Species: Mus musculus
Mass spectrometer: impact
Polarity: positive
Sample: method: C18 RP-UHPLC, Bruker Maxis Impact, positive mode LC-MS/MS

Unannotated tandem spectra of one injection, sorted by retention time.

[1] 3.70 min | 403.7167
70.0661 (34), 110.0733 (77), 116.0726 (54), 120.0828 (100), 136.0771 (35), 219.1544 (33), 233.1455 (32), 245.1215 (29), 347.1902 (30), 365.2003 (77)

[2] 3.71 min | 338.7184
86.0979 (53), 112.0885 (36), 113.1097 (30), 120.0824 (69), 141.1049 (67), 155.1213 (37), 180.1054 (42), 253.1711 (80), 319.1832 (100), 336.2106 (93)

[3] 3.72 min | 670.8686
136.0780 (81), 217.1379 (100), 235.1491 (57), 245.1340 (39), 263.1451 (24), 358.2065 (21), 417.7368 (37), 470.2458 (34), 539.7994 (28), 540.3008 (20)

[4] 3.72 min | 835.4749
136.0781 (60), 243.1394 (34), 260.1661 (25), 334.1838 (83), 371.2006 (25), 389.2118 (20), 463.2296 (24), 576.3159 (33), 704.3760 (26), 835.4747 (100)

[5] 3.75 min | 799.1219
120.0825 (27), 166.0891 (40), 169.1369 (35), 185.1685 (46), 197.1320 (25), 213.1638 (25), 226.1219 (23), 233.1334 (25), 279.1394 (100), 539.2621 (26)

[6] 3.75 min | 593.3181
86.0975 (8), 120.0825 (100), 121.0856 (8), 166.0891 (11), 207.1163 (20), 217.1367 (12), 233.1701 (11), 235.1136 (6), 245.1336 (11), 412.2012 (6)

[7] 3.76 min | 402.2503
70.0659 (21), 110.0728 (100), 116.0726 (70), 120.0819 (36), 223.1603 (25), 233.1427 (49), 251.1559 (20), 347.1901 (50), 365.2007 (87), 366.2026 (21)

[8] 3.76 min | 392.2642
86.0980 (19), 103.0562 (3), 120.0830 (100), 121.0862 (11), 233.1702 (14), 245.1917 (4)

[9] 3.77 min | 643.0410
86.0983 (21), 129.1048 (44), 136.0781 (100), 155.0849 (36), 175.1223 (19), 183.1521 (38), 249.1656 (53), 268.1711 (21), 351.2105 (27), 530.3546 (22)

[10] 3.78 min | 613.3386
120.0829 (100), 129.1050 (21), 159.0949 (32), 169.1005 (21), 199.1120 (17), 217.1382 (32), 219.1538 (79), 227.1081 (37), 247.1498 (41), 326.1782 (19)

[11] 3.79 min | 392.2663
86.0985 (16), 120.0837 (100), 121.0869 (9), 233.1714 (18), 245.1927 (5)

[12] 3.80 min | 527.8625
84.0825 (25), 86.0979 (49), 129.1054 (100), 132.1051 (44), 169.1394 (35), 187.1492 (26), 197.1339 (22), 199.1861 (63), 227.1821 (24), 233.1556 (88)

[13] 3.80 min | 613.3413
120.0836 (39), 136.0788 (33), 156.0809 (35), 173.1328 (78), 201.1289 (100), 217.1405 (36), 300.2002 (40), 337.2332 (31), 365.2280 (26), 520.3026 (97)

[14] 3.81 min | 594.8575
84.0466 (24), 86.0987 (50), 120.0836 (100), 129.1047 (43), 171.1173 (26), 197.1343 (27), 242.1588 (45), 243.1415 (63), 253.1740 (39), 589.4017 (24)

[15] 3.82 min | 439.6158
84.0824 (15), 86.0983 (21), 120.0836 (100), 121.0873 (11), 129.1051 (88), 145.0323 (16), 166.0918 (25), 177.0594 (40), 229.0993 (14), 342.1863 (13)

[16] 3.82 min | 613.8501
136.0788 (33), 156.0812 (38), 173.1329 (81), 201.1291 (100), 217.1405 (27), 300.2008 (37), 337.2332 (29), 365.2297 (26), 520.3033 (80), 521.3065 (26)

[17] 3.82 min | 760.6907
120.0834 (57), 129.1056 (26), 173.1331 (39), 180.1070 (100), 201.1283 (20), 226.1255 (33), 251.1460 (32), 354.2237 (25), 730.4312 (18), 732.4519 (16)

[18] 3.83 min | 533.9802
86.0981 (30), 120.0836 (98), 129.1055 (61), 136.0793 (100), 137.0627 (27), 179.0751 (38), 183.1553 (31), 196.1020 (41), 211.1486 (20), 247.1159 (23)

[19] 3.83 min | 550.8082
70.0671 (19), 136.0791 (44), 155.0857 (24), 183.1548 (20), 217.1400 (24), 230.1203 (100), 235.1507 (20), 245.1351 (18), 337.2337 (42), 365.2293 (23)

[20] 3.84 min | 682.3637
120.0831 (13), 136.0787 (21), 213.1289 (52), 241.1246 (54), 243.1400 (14), 257.1563 (24), 275.1674 (17), 283.1517 (20), 372.2234 (100), 373.2264 (22)

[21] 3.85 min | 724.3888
169.1377 (48), 197.1337 (46), 215.1449 (23), 233.1558 (100), 326.1798 (68), 475.2315 (21), 542.7659 (31), 543.2668 (23), 551.7711 (19), 570.3072 (20)

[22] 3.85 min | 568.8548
86.0980 (17), 101.0729 (14), 129.1048 (23), 136.0785 (100), 183.1538 (26), 211.1502 (20), 339.2116 (55), 387.2496 (19), 405.2607 (49), 502.3153 (22)

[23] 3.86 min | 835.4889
86.0982 (29), 131.1206 (34), 225.1292 (25), 242.1561 (100), 358.2065 (49), 359.2100 (26), 370.2184 (54), 441.2585 (26), 574.3716 (37), 835.4894 (91)

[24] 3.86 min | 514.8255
72.0824 (35), 86.0987 (93), 129.1042 (100), 132.1040 (48), 155.0842 (34), 200.1421 (42), 231.1768 (55), 242.1201 (60), 457.2900 (52), 486.2502 (32)

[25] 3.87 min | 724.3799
86.0974 (22), 169.1354 (59), 197.1308 (52), 215.1416 (25), 233.1528 (100), 326.1757 (72), 327.1769 (19), 475.2265 (23), 542.7591 (24), 570.3000 (21)

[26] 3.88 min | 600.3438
86.0973 (71), 129.1034 (37), 171.1139 (26), 199.1831 (100), 212.0939 (28), 227.1777 (48), 229.1221 (27), 284.2012 (37), 300.1602 (53), 413.2445 (43)

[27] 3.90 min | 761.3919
269.1057 (40), 323.1707 (54), 380.1713 (45), 392.1922 (100), 410.2033 (45), 485.2392 (51), 640.3663 (49), 673.3409 (46), 682.3489 (48), 747.8696 (47)

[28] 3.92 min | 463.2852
86.0947 (22), 120.0783 (100), 121.0812 (9), 132.0990 (3), 191.1147 (77), 192.1179 (10), 219.1092 (29), 220.1125 (4), 233.1616 (9), 245.1820 (16)

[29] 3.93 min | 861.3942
136.0731 (19), 185.0890 (22), 253.1145 (17), 299.1347 (39), 327.1293 (52), 328.1319 (11), 350.1661 (100), 351.1694 (21), 421.2016 (10), 426.1963 (15)

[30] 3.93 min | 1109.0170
183.1460 (13), 211.1407 (20), 212.0996 (32), 415.2281 (77), 416.2313 (19), 845.3981 (13), 950.9444 (49), 951.4467 (45), 951.9478 (26), 1109.0167 (100)

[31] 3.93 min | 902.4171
120.0781 (13), 207.1097 (9), 227.0991 (20), 235.1038 (35), 358.1922 (100), 359.1951 (19), 382.1706 (46), 383.1734 (11), 521.2527 (17), 902.4174 (9)

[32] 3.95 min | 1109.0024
183.1439 (14), 211.1379 (21), 212.0968 (35), 415.2227 (80), 416.2261 (19), 845.3873 (15), 950.9327 (51), 951.4340 (46), 951.9357 (27), 1109.0027 (100)

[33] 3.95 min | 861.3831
136.0712 (20), 157.0926 (11), 185.0864 (24), 253.1111 (17), 299.1307 (41), 327.1250 (53), 328.1283 (11), 350.1613 (100), 351.1649 (21), 426.1911 (15)

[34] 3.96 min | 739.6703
86.0938 (13), 146.0551 (13), 159.0865 (17), 183.1436 (30), 188.0650 (100), 203.0602 (12), 205.0912 (40), 211.1378 (19), 212.0966 (46), 415.2224 (21)

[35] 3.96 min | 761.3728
269.0989 (49), 295.1320 (45), 323.1624 (62), 380.1605 (48), 392.1827 (100), 410.1931 (52), 485.2265 (49), 640.3487 (46), 673.3235 (50), 682.3316 (49)

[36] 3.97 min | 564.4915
86.0929 (25), 120.0763 (100), 159.0859 (41), 167.0759 (28), 183.1434 (30), 184.1037 (24), 188.0654 (45), 212.0966 (71), 263.1327 (31), 304.1571 (40)

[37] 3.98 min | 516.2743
126.0151 (100), 159.1086 (23), 161.1241 (24), 208.0537 (22), 319.2270 (26), 337.2361 (75), 338.2401 (21), 355.2459 (29), 462.2445 (69), 480.2550 (24)

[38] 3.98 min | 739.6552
146.0518 (15), 159.0832 (18), 183.1398 (33), 188.0612 (100), 189.0635 (13), 203.0563 (13), 205.0872 (42), 211.1338 (20), 212.0924 (54), 415.2132 (20)

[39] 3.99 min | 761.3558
323.1560 (57), 380.1544 (50), 392.1742 (100), 410.1831 (51), 485.2166 (51), 640.3350 (49), 673.3094 (46), 682.3181 (50), 747.8347 (48), 748.3359 (46)

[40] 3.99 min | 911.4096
126.0158 (30), 136.0689 (25), 188.0602 (36), 212.0911 (36), 337.2371 (40), 355.2415 (25), 415.2136 (54), 462.2442 (82), 480.2556 (100), 481.2573 (33)

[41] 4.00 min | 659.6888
101.0651 (23), 129.0952 (96), 130.0577 (33), 159.0835 (100), 200.1292 (33), 439.7242 (49), 440.2258 (24), 496.2642 (34), 539.2871 (26), 595.8240 (26)

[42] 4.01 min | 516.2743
126.0150 (93), 161.1242 (24), 208.0531 (27), 319.2264 (29), 337.2364 (100), 338.2398 (28), 355.2462 (32), 462.2449 (96), 463.2484 (28), 480.2546 (46)

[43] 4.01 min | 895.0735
120.0738 (23), 323.1560 (52), 392.1739 (73), 395.2095 (23), 410.1834 (37), 491.2366 (30), 526.2454 (26), 640.3361 (100), 641.3388 (39), 685.7917 (23)

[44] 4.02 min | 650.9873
120.0745 (100), 129.0965 (18), 141.0938 (14), 169.0882 (20), 199.0977 (16), 217.1222 (23), 219.1389 (73), 227.0916 (31), 245.1158 (14), 247.1321 (36)

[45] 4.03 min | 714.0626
129.0993 (100), 130.0623 (28), 136.0723 (29), 159.0884 (98), 200.1352 (30), 315.1405 (23), 620.8335 (46), 621.3334 (30), 677.3713 (33), 677.8764 (28)

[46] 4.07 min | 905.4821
217.1343 (13), 227.1038 (17), 245.1294 (11), 344.1840 (100), 345.1869 (17), 562.3049 (12), 588.3062 (59), 589.3090 (19), 659.3442 (17), 905.4816 (26)

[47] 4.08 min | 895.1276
323.1754 (44), 392.1976 (66), 395.2336 (23), 410.2081 (40), 491.2668 (29), 526.2767 (23), 601.3410 (81), 640.3737 (100), 641.3771 (37), 685.8326 (23)

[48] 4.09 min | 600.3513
86.0970 (17), 120.0814 (44), 129.1034 (31), 132.1024 (19), 136.0766 (100), 183.1505 (34), 207.1151 (11), 211.1447 (14), 244.1317 (11), 339.2064 (20)

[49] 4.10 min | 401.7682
70.0662 (17), 110.0719 (62), 166.0623 (19), 178.1361 (21), 183.1497 (16), 223.1578 (76), 229.1574 (14), 251.1521 (100), 252.1557 (15), 364.2381 (21)

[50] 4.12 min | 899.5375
315.1464 (59), 355.2358 (100), 443.2059 (27), 491.2522 (66), 541.3162 (33), 669.3745 (50), 735.3743 (49), 768.4435 (66), 769.4470 (31), 899.5344 (94)

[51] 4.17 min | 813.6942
120.0783 (38), 173.1250 (14), 199.1050 (21), 227.0993 (79), 245.1825 (14), 279.1662 (17), 283.1399 (15), 340.1821 (52), 505.2590 (100), 506.2621 (25)

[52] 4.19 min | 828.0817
219.1296 (67), 323.1646 (54), 380.1634 (38), 392.1845 (100), 397.1553 (37), 410.1949 (50), 485.2294 (48), 747.8554 (43), 821.3882 (48), 821.8893 (44)

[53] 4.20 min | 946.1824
136.0721 (40), 199.1031 (25), 249.1546 (62), 277.1494 (31), 330.1959 (100), 405.2052 (32), 431.2417 (26), 462.2257 (19), 641.3739 (41), 853.1307 (18)

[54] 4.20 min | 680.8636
110.0685 (10), 189.0831 (9), 217.0771 (19), 229.1496 (100), 230.1529 (14), 251.1453 (6), 316.1443 (5), 494.2245 (5), 559.2233 (5), 672.3046 (5)

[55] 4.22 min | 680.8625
70.0636 (6), 110.0685 (9), 183.1455 (6), 189.0827 (9), 217.0763 (17), 229.1494 (100), 230.1524 (13), 251.1451 (7), 316.1442 (5), 672.3066 (5)

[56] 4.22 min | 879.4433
101.0681 (9), 217.1285 (17), 227.1707 (9), 245.1227 (20), 355.2269 (19), 360.1474 (20), 525.2234 (100), 526.2256 (32), 653.2791 (11), 879.4426 (24)

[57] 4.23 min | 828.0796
219.1288 (57), 323.1641 (53), 380.1642 (32), 392.1840 (100), 410.1957 (45), 485.2283 (33), 682.3381 (32), 747.8556 (35), 821.3889 (42), 821.8854 (34)

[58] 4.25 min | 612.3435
120.0773 (31), 171.1452 (83), 199.1038 (43), 199.1397 (100), 227.0980 (54), 342.1757 (53), 344.1758 (87), 455.2574 (49), 583.3133 (78), 584.3173 (31)

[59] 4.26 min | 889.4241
295.1341 (33), 323.1648 (68), 392.1852 (100), 395.2202 (35), 410.1954 (58), 491.2506 (38), 526.2596 (33), 572.2331 (36), 640.3539 (94), 677.2971 (38)

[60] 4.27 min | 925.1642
159.0885 (100), 211.1404 (39), 231.1662 (34), 298.1139 (28), 315.1396 (49), 848.4451 (36), 848.7784 (33), 881.4651 (32), 881.8009 (28), 925.1644 (64)
